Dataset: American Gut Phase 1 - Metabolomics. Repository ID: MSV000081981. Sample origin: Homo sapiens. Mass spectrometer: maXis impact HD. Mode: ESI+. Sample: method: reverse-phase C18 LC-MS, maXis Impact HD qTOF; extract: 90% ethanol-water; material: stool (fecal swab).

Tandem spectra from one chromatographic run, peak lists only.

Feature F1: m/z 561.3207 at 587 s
124.0886, 79
174.0577, 51
229.1940, 56
265.2720, 47
282.2230, 62
282.2873, 98
283.2789, 56
302.3025, 56
309.3198, 47
443.2184, 68
503.4900, 64
515.3137, 98
515.3526, 73
516.3360, 53
558.3990, 49
558.4569, 79
558.5160, 62
559.2343, 62
559.3774, 736
559.5176, 267
559.8141, 90
561.3247, 1000

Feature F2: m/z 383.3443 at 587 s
85.1039, 48
87.0452, 110
127.0278, 37
146.9990, 39
151.0336, 50
168.0283, 37
172.0932, 44
173.1064, 101
182.1423, 48
185.1008, 50
186.1139, 32
187.1236, 384
189.1302, 76
197.1149, 55
199.1253, 129
257.1974, 55
338.3427, 55
379.1827, 34
381.2302, 51
381.3270, 65
381.3827, 35
383.3445, 1000

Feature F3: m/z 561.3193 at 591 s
90.9767, 60
125.1294, 39
139.1116, 46
158.9718, 75
242.2859, 52
263.2402, 44
276.2675, 52
282.2807, 91
310.8527, 44
327.3232, 50
457.2667, 39
468.2224, 39
470.3196, 60
501.5207, 48
515.3230, 116
516.3318, 39
521.2643, 44
543.4633, 50
558.3672, 85
558.4954, 71
559.3773, 1000
559.5156, 384

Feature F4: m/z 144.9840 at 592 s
121.9663, 1000
131.9620, 464
144.9824, 302

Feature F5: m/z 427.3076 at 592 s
96.9191, 96
123.1200, 99
147.1187, 113
159.1237, 75
163.1050, 99
165.0955, 109
175.1132, 82
176.0797, 78
177.1309, 78
205.1163, 82
219.1324, 58
275.1961, 109
299.2129, 96
311.2987, 65
317.2449, 136
381.0585, 61
383.3587, 99
424.4470, 68
425.1623, 85
425.2129, 75
425.5034, 58
427.3053, 1000

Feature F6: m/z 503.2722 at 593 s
149.1327, 391
157.0693, 304
311.2778, 391
339.1587, 275
341.1967, 464
367.2081, 377
367.2605, 290
387.3860, 420
398.8394, 275
399.2165, 246
399.2534, 449
399.7962, 348
411.2646, 348
455.1713, 246
500.3292, 275
501.1992, 319
501.3461, 1000
501.5205, 261

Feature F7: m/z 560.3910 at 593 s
88.0454, 172
108.0881, 167
132.0913, 163
133.1050, 115
161.1295, 110
165.0951, 191
203.1269, 139
220.2083, 158
270.2745, 129
281.2471, 220
318.0371, 124
348.1261, 120
391.9364, 196
457.2886, 139
463.8027, 167
515.1932, 110
515.3157, 163
557.3456, 124
557.4171, 220
558.4003, 124
558.5181, 129
560.3851, 1000

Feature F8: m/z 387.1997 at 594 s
173.1045, 125
187.1244, 38
189.0672, 52
217.1352, 57
223.0434, 52
254.9957, 73
339.3380, 66
341.1936, 279
385.2562, 248
385.3576, 638
387.2003, 1000

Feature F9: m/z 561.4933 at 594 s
83.0850, 44
111.1169, 46
129.0907, 42
133.1020, 46
175.1309, 48
185.1483, 58
189.1658, 46
207.1449, 42
245.2256, 69
259.2263, 48
261.1647, 48
263.2372, 44
280.2540, 50
282.2798, 143
290.2612, 46
296.1784, 54
310.3188, 79
515.2610, 44
515.3189, 58
546.5253, 71
559.3854, 1000
559.5212, 114

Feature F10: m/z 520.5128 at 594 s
93.0700, 266
177.1109, 202
183.9909, 202
189.1591, 185
204.0149, 161
252.2672, 194
264.2665, 629
265.2637, 436
282.2794, 177
283.2812, 202
390.4458, 242
417.3095, 274
435.3719, 234
449.4066, 274
479.3315, 331
505.4264, 274
517.3345, 1000
517.3772, 314
518.3714, 298
518.4911, 226
518.5621, 177
520.5057, 686

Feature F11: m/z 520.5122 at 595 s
81.0683, 266
84.0459, 912
145.0999, 240
175.0577, 228
264.2678, 975
270.3089, 304
283.1529, 240
311.1388, 291
340.1971, 380
348.3325, 215
381.2087, 253
428.3651, 253
479.3150, 519
503.2699, 240
503.5026, 203
517.2917, 228
517.3348, 696
517.3708, 253
517.4987, 215
518.3407, 316
520.5110, 1000

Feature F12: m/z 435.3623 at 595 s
98.9845, 1000
267.1722, 106

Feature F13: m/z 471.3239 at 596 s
89.0622, 543
154.0240, 565
211.1546, 718
349.2021, 587
428.9614, 543
430.4200, 478
466.0217, 348
468.2639, 1000
468.3454, 435
468.3940, 522
468.4203, 978
469.2288, 391
469.4132, 500
469.4795, 435

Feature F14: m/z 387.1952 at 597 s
89.0631, 46
133.0860, 34
174.1090, 73
193.1171, 66
194.1876, 68
218.9092, 41
221.1978, 37
248.1977, 36
269.2506, 36
271.2159, 43
285.1505, 37
287.0759, 43
299.2415, 41
320.0016, 53
323.1874, 53
341.1999, 36
343.0967, 36
347.1740, 41
362.1071, 46
385.2576, 231
385.2953, 167
385.3599, 1000

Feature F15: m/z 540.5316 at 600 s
195.1153, 87
201.1346, 84
234.1828, 90
242.2498, 116
253.2813, 101
264.2739, 371
270.2811, 281
271.2854, 93
282.2810, 249
283.2825, 101
466.0382, 119
520.5073, 441
522.5180, 658
523.5150, 290
537.2570, 133
537.3416, 84
537.5445, 107
538.2598, 168
538.3266, 128
538.4318, 183
538.5209, 356
540.5325, 1000

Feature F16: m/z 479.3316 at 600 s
89.0600, 1000
95.0865, 1000
98.9857, 830
117.0900, 404
147.1150, 596
189.0592, 1000
221.0574, 575
221.1150, 447
226.2114, 511
237.1299, 404
319.1567, 575
335.1505, 404
376.8264, 404
399.2788, 404
421.2382, 404
459.4122, 681
476.2734, 404
476.3030, 383
476.4994, 341
477.3041, 681

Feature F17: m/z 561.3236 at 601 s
90.9777, 40
155.0678, 59
165.1655, 45
168.0792, 42
185.0338, 40
252.2623, 50
281.2929, 74
282.2775, 64
284.2922, 52
310.3098, 89
329.1624, 59
444.3065, 44
457.3017, 84
515.3142, 116
516.3366, 62
519.2984, 67
558.4047, 57
558.7739, 49
559.3828, 762
559.4540, 54
559.5203, 315
561.3214, 1000

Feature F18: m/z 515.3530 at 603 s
170.0532, 60
180.1100, 47
236.8862, 50
256.2675, 73
283.2702, 122
335.0716, 65
402.2474, 45
422.7775, 68
432.0117, 60
445.2347, 52
460.3628, 43
461.3936, 65
479.3162, 45
495.4803, 43
511.4074, 47
512.4277, 45
512.5104, 193
513.3641, 70
515.3516, 1000

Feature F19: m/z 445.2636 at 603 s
97.0993, 122
128.9503, 122
133.0546, 177
140.0662, 245
176.1406, 136
249.1373, 191
272.9719, 252
274.1429, 109
301.2128, 184
308.9914, 197
341.1904, 122
354.2300, 143
377.9634, 191
399.2480, 361
401.2398, 122
408.1854, 197
418.7201, 191
428.3703, 150
434.3396, 156
443.2011, 150
443.2907, 517
443.3348, 1000

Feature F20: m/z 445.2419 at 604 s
107.9670, 55
109.1012, 36
157.0625, 54
179.1275, 42
209.1478, 44
219.0373, 61
277.2133, 33
279.9837, 52
343.0013, 34
353.2296, 33
354.3738, 33
355.2222, 44
357.1812, 50
380.9300, 50
399.2333, 50
400.2493, 76
418.2521, 61
443.2514, 46
443.2984, 285
443.3318, 346
443.4053, 48
445.2417, 1000

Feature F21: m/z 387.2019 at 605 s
146.0650, 44
160.0991, 103
161.1001, 37
200.9523, 40
216.9209, 45
225.0753, 32
316.9984, 36
341.1891, 170
345.1420, 31
385.2633, 237
385.3558, 675
387.2013, 1000

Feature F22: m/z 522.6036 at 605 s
81.0734, 51
82.9471, 33
124.9370, 38
172.0994, 33
186.9982, 35
187.1342, 43
199.1344, 49
215.0937, 46
227.1619, 38
258.2686, 37
263.1680, 51
268.2741, 43
270.3166, 65
279.1493, 33
281.2921, 37
343.1860, 41
451.2188, 43
479.3360, 105
480.3274, 78
480.9418, 54
507.4124, 49
522.5967, 1000

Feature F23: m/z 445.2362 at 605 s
82.9467, 50
100.1211, 55
101.0963, 81
110.0332, 67
153.0484, 64
158.9637, 45
209.1548, 48
210.1075, 45
341.1921, 74
342.1898, 52
353.2362, 50
362.9924, 43
364.2041, 57
399.2405, 268
401.2220, 45
431.1172, 55
442.3246, 50
443.1150, 38
443.3057, 183
443.3426, 171
445.2378, 1000

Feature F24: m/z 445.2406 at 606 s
109.0970, 39
137.1358, 31
149.0189, 82
152.1138, 61
158.9616, 38
200.1269, 30
236.1309, 46
260.9464, 27
341.1992, 50
363.0060, 30
385.2960, 39
399.2397, 79
400.2382, 36
442.3515, 30
443.2536, 31
443.2906, 157
443.3296, 220
445.2412, 1000

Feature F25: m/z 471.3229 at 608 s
80.9507, 408
84.0830, 437
95.0859, 352
99.1137, 352
109.1035, 324
187.0346, 338
188.0955, 423
190.1740, 507
226.9506, 437
283.1913, 310
336.1238, 254
384.9016, 268
402.9473, 268
406.0710, 324
409.8444, 254
426.2891, 282
428.2718, 254
468.4207, 1000
468.4727, 282
468.5453, 634
469.2971, 1000
469.3503, 254

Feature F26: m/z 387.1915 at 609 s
80.9451, 63
89.0597, 56
136.1137, 56
138.1394, 81
147.0913, 51
168.0523, 63
173.1095, 99
177.0910, 53
217.1783, 81
225.0347, 66
272.2258, 48
277.1060, 51
283.1487, 91
341.1385, 56
341.2022, 46
345.9447, 51
385.1883, 58
385.2612, 228
385.2979, 187
385.3581, 1000

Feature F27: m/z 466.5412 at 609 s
89.0573, 56
90.9677, 41
133.0857, 40
231.1686, 29
240.1507, 29
244.0165, 37
270.3159, 26
309.1942, 29
369.1732, 26
372.2403, 35
381.8310, 35
394.9946, 28
406.4347, 40
410.0895, 35
422.3507, 31
422.9510, 26
423.3465, 53
427.0233, 31
433.1971, 29
463.2949, 53
463.4528, 42
466.5374, 1000

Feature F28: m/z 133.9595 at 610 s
92.9355, 59
119.0709, 51
123.9646, 1000
133.9610, 444

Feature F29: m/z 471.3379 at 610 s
81.0721, 757
85.1016, 811
171.1383, 649
185.1898, 541
246.1994, 433
276.8884, 514
336.0660, 595
349.2261, 541
381.8919, 568
425.2745, 892
428.9810, 676
468.3561, 703
468.5422, 568
469.2121, 1000
469.2710, 622
469.3060, 838
469.4262, 649

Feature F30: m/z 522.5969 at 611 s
163.1458, 71
169.0841, 55
213.0121, 69
216.9270, 71
267.0988, 49
291.1577, 44
301.2618, 42
327.2003, 49
334.1786, 42
367.3553, 58
443.2530, 51
479.3177, 170
480.2570, 46
502.9674, 53
510.0128, 46
515.8319, 49
517.7224, 46
519.3583, 58
519.3913, 51
519.4796, 58
520.3229, 100
522.5978, 1000

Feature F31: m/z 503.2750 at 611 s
109.0984, 40
160.0994, 37
191.0467, 27
195.0952, 40
197.1149, 37
270.9992, 29
291.1663, 29
301.1980, 37
359.0480, 26
367.2265, 48
368.9817, 37
457.2821, 124
458.2699, 35
458.3005, 38
486.3328, 30
487.2365, 26
498.9899, 32
501.3391, 35
501.3785, 69
503.2806, 1000

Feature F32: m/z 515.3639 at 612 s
80.9499, 49
86.1030, 78
227.1311, 38
229.2130, 47
327.2062, 58
411.2518, 58
453.3768, 71
469.3022, 44
471.3001, 44
512.2963, 36
512.3845, 60
512.5081, 53
513.3441, 51
513.3760, 89
515.3585, 1000

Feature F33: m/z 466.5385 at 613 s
81.0728, 838
90.9791, 702
152.1461, 676
158.9676, 649
172.9767, 541
195.8980, 567
203.0604, 567
219.1340, 621
226.9518, 784
227.2342, 567
253.1662, 649
267.1403, 567
296.9429, 567
300.0690, 649
318.9998, 432
406.3307, 459
410.9917, 513
421.3533, 702
451.3468, 892
463.3507, 459
464.7474, 1000

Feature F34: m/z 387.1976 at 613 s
106.0676, 55
151.1127, 38
173.1135, 50
187.1205, 27
283.1084, 35
283.1505, 83
295.1899, 33
317.0941, 35
341.1928, 93
371.2916, 28
385.1759, 31
385.2151, 49
385.2596, 344
385.3569, 476
387.1991, 1000

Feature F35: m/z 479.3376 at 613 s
98.9846, 703
111.0937, 865
210.0809, 433
240.9654, 1000
273.2485, 892
281.0607, 676
283.2650, 541
298.9756, 595
307.2192, 622
308.8044, 487
311.1381, 703
320.2850, 541
436.9807, 433
443.1620, 514
476.7806, 568
477.2843, 622

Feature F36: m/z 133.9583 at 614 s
123.9645, 1000
133.9582, 247

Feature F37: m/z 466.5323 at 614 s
109.1013, 36
133.0855, 54
187.0332, 47
195.1271, 72
205.1086, 34
214.2610, 42
254.2725, 65
255.2316, 36
264.2606, 33
329.0571, 62
347.2262, 29
351.1560, 33
351.6894, 31
371.1699, 40
401.0094, 92
409.1871, 51
462.2351, 36
463.3072, 38
463.4170, 36
464.3084, 45
464.3607, 47
466.5348, 1000

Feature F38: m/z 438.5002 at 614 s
88.1217, 49
98.9848, 214
227.1969, 31
261.0081, 31
377.2526, 31
436.3513, 27
438.5038, 1000

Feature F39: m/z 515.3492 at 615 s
151.0780, 88
175.1306, 30
188.0873, 62
205.1017, 45
240.2313, 60
256.2625, 97
261.1599, 37
280.9953, 30
283.2598, 34
287.1457, 41
327.2029, 37
373.3685, 39
378.9997, 30
411.2717, 34
454.3579, 41
467.3887, 32
469.3326, 43
471.3528, 35
474.2405, 37
477.8278, 43
513.3401, 54
515.3556, 1000

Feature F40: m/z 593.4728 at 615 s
228.1991, 80
266.2483, 48
295.1534, 60
310.3128, 110
312.2934, 65
313.3369, 54
341.3079, 77
384.9582, 83
414.9678, 89
415.2691, 60
473.3025, 57
526.2901, 80
535.2530, 60
539.2836, 48
573.3912, 68
574.9742, 57
590.4019, 101
590.5839, 104
591.2936, 51
591.3522, 170
591.9224, 74
593.4716, 1000

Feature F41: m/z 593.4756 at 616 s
135.0765, 60
309.3194, 39
310.3030, 97
311.3014, 46
311.3290, 57
357.2053, 74
382.9673, 39
415.1070, 57
429.1848, 51
455.2543, 48
519.7371, 46
525.2911, 85
531.3118, 41
533.3060, 48
544.3755, 41
551.4244, 55
552.1431, 90
552.9897, 46
590.4009, 46
591.3797, 126
591.6116, 51
593.4716, 1000

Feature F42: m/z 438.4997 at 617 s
87.0414, 44
98.9842, 197
133.0832, 31
145.0816, 31
203.1343, 34
227.1809, 41
235.2526, 26
243.2907, 40
265.1057, 26
315.1194, 32
367.2700, 28
377.2681, 32
387.3770, 47
395.2618, 49
436.4796, 34
438.5052, 1000

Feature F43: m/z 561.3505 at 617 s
83.0873, 42
89.0580, 47
111.1138, 47
123.1066, 40
127.0732, 49
157.1308, 69
167.0739, 84
183.0287, 91
226.9508, 71
263.2386, 74
282.2894, 39
330.8682, 42
333.0983, 42
349.2025, 44
458.2741, 64
475.2388, 61
476.9998, 45
515.3150, 133
516.3240, 56
559.3802, 1000
559.5125, 197
559.8491, 50

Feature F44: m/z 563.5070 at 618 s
123.1151, 86
137.0975, 58
139.1113, 50
153.1275, 50
197.1592, 64
211.1729, 60
213.1917, 60
245.2228, 62
265.2578, 66
282.2765, 82
310.2572, 52
310.3204, 54
336.1148, 60
486.3345, 70
505.2928, 52
515.3159, 159
524.4502, 68
560.3878, 211
560.5119, 135
560.5834, 82
561.3286, 1000
561.3820, 223

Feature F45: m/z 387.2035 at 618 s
102.9835, 45
116.0531, 51
160.0962, 126
187.1314, 57
203.0646, 37
229.1790, 51
237.1450, 43
250.2522, 37
293.8206, 39
318.9996, 47
319.1445, 43
324.3301, 33
327.2071, 51
341.1895, 159
364.9926, 31
385.2579, 432
385.2918, 159
385.3623, 963
387.2029, 1000

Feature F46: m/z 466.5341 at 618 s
133.0888, 44
158.9631, 26
225.1245, 27
239.1455, 48
271.2419, 37
287.1944, 29
296.2879, 31
398.9894, 47
425.9555, 31
430.3296, 48
460.0593, 34
464.5317, 34
466.5318, 1000

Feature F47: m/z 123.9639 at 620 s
100.9504, 31
123.9648, 1000

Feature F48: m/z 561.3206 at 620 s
88.0463, 47
115.9646, 38
122.9855, 53
186.9960, 34
245.2260, 34
296.3151, 46
310.3176, 63
311.1470, 35
317.6894, 44
355.1292, 37
427.2563, 35
470.3194, 35
475.0023, 35
515.3190, 68
516.3157, 87
519.2599, 43
547.5405, 50
555.5366, 47
557.3430, 47
559.3830, 1000
559.5190, 300
561.3246, 888

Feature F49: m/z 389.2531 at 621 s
119.0849, 60
198.0871, 101
219.0235, 57
286.1674, 70
329.1707, 67
341.1936, 564
344.3863, 74
369.1532, 54
387.1333, 60
387.1991, 1000
387.3564, 70
389.2561, 138

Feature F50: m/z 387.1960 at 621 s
133.0839, 49
160.1003, 111
173.1094, 31
201.1478, 49
235.1522, 45
295.1850, 37
312.3476, 51
319.2021, 47
329.2818, 45
341.1295, 45
341.1993, 100
385.2922, 248
385.3572, 707
387.1985, 1000

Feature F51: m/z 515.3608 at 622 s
162.9982, 63
205.1092, 77
227.1996, 54
256.2617, 52
284.2678, 66
301.0535, 101
433.0034, 47
466.3028, 49
469.3178, 63
491.8534, 47
512.3535, 42
512.4261, 49
512.5217, 143
513.3221, 80
513.4667, 42
513.5104, 47
513.6971, 49
515.3550, 1000

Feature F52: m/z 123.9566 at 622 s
92.9165, 962
107.0601, 1000
110.9451, 629

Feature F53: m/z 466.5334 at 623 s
85.0992, 32
89.0595, 73
133.0779, 43
145.0869, 32
151.1107, 32
162.9991, 28
168.0450, 65
214.2486, 34
226.0568, 35
230.2503, 34
231.2107, 32
240.2692, 27
242.2854, 32
258.9538, 23
320.6761, 38
326.9792, 43
419.7682, 36
422.3493, 38
422.4569, 23
463.3545, 31
464.5187, 28
466.5363, 1000

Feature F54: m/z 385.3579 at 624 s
133.0724, 42
160.0989, 123
173.1059, 46
283.1454, 34
295.1888, 29
333.0602, 55
341.1934, 66
343.0193, 25
348.2631, 40
349.2361, 40
382.9469, 37
383.1945, 26
383.2495, 57
383.2840, 97
383.4294, 34
383.4589, 25
385.3610, 1000

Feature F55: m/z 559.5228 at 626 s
88.0458, 48
101.0972, 41
149.1337, 57
263.2294, 57
284.3058, 63
311.3248, 85
338.1063, 46
350.3519, 43
369.9139, 41
393.2015, 44
399.2439, 41
470.3096, 43
486.1264, 41
513.3370, 50
515.3174, 61
516.3273, 96
517.1903, 44
556.3622, 48
557.3009, 52
557.3655, 115
557.4148, 50
559.5210, 1000

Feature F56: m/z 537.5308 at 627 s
87.0494, 82
132.9853, 70
188.2018, 104
190.8703, 76
200.1194, 98
265.2736, 70
274.7990, 66
281.2929, 209
282.2790, 1000
283.2789, 392
284.2846, 155
299.3088, 177
310.3131, 92
336.8034, 89
337.1483, 85
340.9589, 85
379.7568, 66
387.2538, 101
479.3151, 70
532.8882, 95
534.4434, 92
535.3462, 117

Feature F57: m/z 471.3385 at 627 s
91.0578, 477
115.9673, 539
226.9506, 246
235.0532, 262
266.0519, 262
276.8609, 492
283.1714, 369
289.1771, 354
326.2312, 400
346.3422, 400
433.0099, 354
453.3146, 400
468.5361, 1000
469.3570, 338
469.4267, 523

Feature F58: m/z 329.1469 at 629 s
91.9801, 490
96.0185, 490
124.0873, 471
146.9563, 392
159.9630, 471
194.8652, 392
229.0358, 353
263.0894, 412
272.9828, 568
283.1531, 1000
306.8663, 667
318.0326, 333
327.2111, 490
327.2495, 412
327.3784, 627

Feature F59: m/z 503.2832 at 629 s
227.1930, 41
321.1960, 34
329.3620, 60
354.2009, 43
400.2527, 32
411.2855, 32
418.9900, 38
423.9732, 36
433.0085, 36
437.1944, 66
437.2472, 32
457.2765, 166
458.2859, 34
459.2739, 30
463.2827, 41
492.1215, 32
494.2474, 38
500.4217, 40
500.4832, 32
501.3023, 70
501.3505, 228
503.2839, 1000

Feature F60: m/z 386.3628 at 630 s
89.0611, 117
126.8716, 131
160.0987, 126
173.1099, 329
174.1105, 117
188.1252, 108
210.2146, 122
213.1382, 95
242.3076, 149
262.9991, 113
273.1095, 86
283.1480, 81
299.1137, 126
319.0036, 90
341.1881, 171
384.2690, 72
384.3660, 86
386.3631, 1000

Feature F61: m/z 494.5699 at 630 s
87.0426, 70
95.0834, 101
133.0896, 131
161.1310, 101
166.0927, 64
181.1141, 79
242.2857, 61
245.7291, 76
246.1112, 52
267.1728, 70
289.1506, 61
312.8016, 94
320.8690, 70
450.2985, 52
453.3223, 104
473.0005, 49
487.8272, 67
491.3327, 67
492.3292, 79
492.5435, 67
494.5693, 1000

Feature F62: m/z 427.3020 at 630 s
90.9786, 134
91.0525, 47
135.1039, 55
157.0708, 62
177.0908, 45
190.0224, 45
208.0803, 69
258.8834, 67
259.0003, 47
291.1987, 52
363.0115, 57
366.0013, 62
366.2555, 45
381.2598, 55
386.9755, 55
425.2890, 62
427.3054, 1000
